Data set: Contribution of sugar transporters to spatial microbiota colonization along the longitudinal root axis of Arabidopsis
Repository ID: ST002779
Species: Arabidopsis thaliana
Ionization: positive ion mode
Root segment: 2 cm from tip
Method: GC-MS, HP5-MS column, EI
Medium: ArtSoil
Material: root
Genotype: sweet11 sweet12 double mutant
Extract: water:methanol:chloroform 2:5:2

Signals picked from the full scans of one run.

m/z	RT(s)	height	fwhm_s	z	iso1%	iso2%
83.0	1201	2.6e3	2	-	-	-
98.0	1201	2.0e3	2	-	-	-
84.0	1201	1.4e3	3	-	-	-
82.0	1201	1.4e3	2	-	-	-
297.2	1201	1.3e3	2	-	-	-
99.0	1201	1.2e3	3	-	-	-
201.1	1201	5.9e3	2	1	22	-
313.2	1201	4.2e3	2	1	28	18
213.1	1201	3.5e3	2	1	21	-
329.2	1201	3.3e3	2	1	27	-
145.0	1201	3.1e3	2	-	-	-
247.1	1201	2.7e3	2	1	23	-
159.0	1201	2.3e3	2	1	19	-
95.0	1201	2.3e3	2	-	-	-
139.1	1201	1.9e3	2	-	-	-
70.0	1201	1.9e3	2	-	-	-
246.1	1201	1.2e3	2	-	-	-
137.0	1201	1.2e3	1	-	-	-
172.0	1201	1.2e3	2	-	-	-
367.3	1201	1.1e3	1	1	26	-
112.0	1201	1.2e3	2	-	-	-
185.1	1201	1.2e3	2	-	-	-
417.2	1201	1.6e3	2	-	-	-
469.3	1201	1.2e3	2	-	-	-
81.0	1206	2.5e3	3	-	-	-
91.0	1206	2.1e3	3	-	-	-
231.1	1206	2.0e3	2	-	-	-
159.0	1206	3.7e3	2	-	-	-
85.1	1206	3.4e3	2	-	-	-
247.1	1206	3.2e3	2	1	23	-
113.0	1206	2.9e3	2	-	-	-
215.1	1206	1.7e3	2	-	-	-
228.1	1206	1.5e3	2	-	-	-
170.1	1206	1.3e3	2	-	-	-
201.1	1206	8.1e3	2	1	20	-
313.2	1206	6.7e3	2	1	35	12
97.0	1206	3.9e3	3	-	-	-
145.0	1206	3.5e3	2	-	-	-
143.0	1206	3.3e3	2	-	-	-
95.0	1206	3.1e3	2	-	-	-
139.1	1206	2.5e3	2	-	-	-
169.1	1206	2.4e3	2	-	-	-
70.0	1206	2.4e3	3	-	-	-
157.0	1206	2.2e3	2	-	-	-
173.0	1206	2.1e3	2	-	-	-
297.2	1206	2.1e3	2	1	25	-
172.0	1206	2.0e3	2	-	-	-
246.1	1206	2.0e3	2	-	-	-
257.1	1206	1.3e3	2	-	-	-
138.0	1206	1.1e3	2	-	-	-
129.0	1206	5.8e3	3	-	-	-
117.0	1206	5.8e3	3	1	17	-
329.2	1206	5.1e3	2	1	32	-
71.1	1206	4.6e3	3	-	-	-
83.1	1206	4.4e3	2	-	-	-
132.0	1206	4.0e3	2	-	-	-
213.1	1206	3.9e3	2	1	25	-
98.0	1206	3.4e3	2	-	-	-
112.1	1206	3.2e3	2	-	-	-
99.1	1206	2.2e3	2	-	-	-
229.1	1206	2.1e3	2	-	-	-
469.3	1206	2.0e3	2	1	48	-
82.0	1206	1.9e3	3	-	-	-
123.0	1206	1.9e3	2	-	-	-
116.0	1206	1.7e3	3	-	-	-
171.0	1206	1.5e3	2	-	-	-
125.1	1206	1.4e3	2	-	-	-
110.0	1206	1.4e3	3	-	-	-
154.0	1206	1.1e3	2	-	-	-
111.1	1207	5.6e3	2	-	-	-
156.0	1207	2.4e3	2	-	-	-
67.0	1207	2.4e3	3	-	-	-
109.0	1207	2.3e3	2	-	-	-
84.0	1207	2.3e3	2	-	-	-
204.0	1207	6.7e3	2	-	-	-
367.3	1207	1.6e3	2	1	38	18
184.0	1207	1.2e3	3	-	-	-
185.1	1207	4.6e3	2	1	17	16
386.3	1207	1.8e3	2	1	36	-
296.1	1207	1.6e3	1	-	-	-
221.0	1220	3.0e3	2	-	-	-
295.0	1220	1.5e3	2	1	27	28
400.3	1227	1.1e3	1	-	-	-
399.3	1228	2.4e3	2	-	-	-
202.0	1234	1.5e3	4	-	-	-
141.0	1234	1.1e3	4	-	-	-
70.1	1234	8.4e3	2	-	-	-
71.1	1234	8.1e3	2	-	-	-
113.1	1234	5.0e3	2	1	12	-
83.1	1234	4.7e3	2	-	-	-
98.1	1234	3.2e3	2	-	-	-
82.0	1234	2.0e3	2	-	-	-
125.0	1234	1.9e3	2	-	-	-
184.0	1234	1.8e3	2	-	-	-
111.1	1234	1.7e3	3	-	-	-
158.1	1234	1.6e3	2	-	-	-
121.0	1234	1.2e3	2	-	-	-
112.1	1235	9.2e3	1	-	-	-
84.1	1235	3.6e3	2	-	-	-
143.0	1235	3.2e3	2	-	-	-
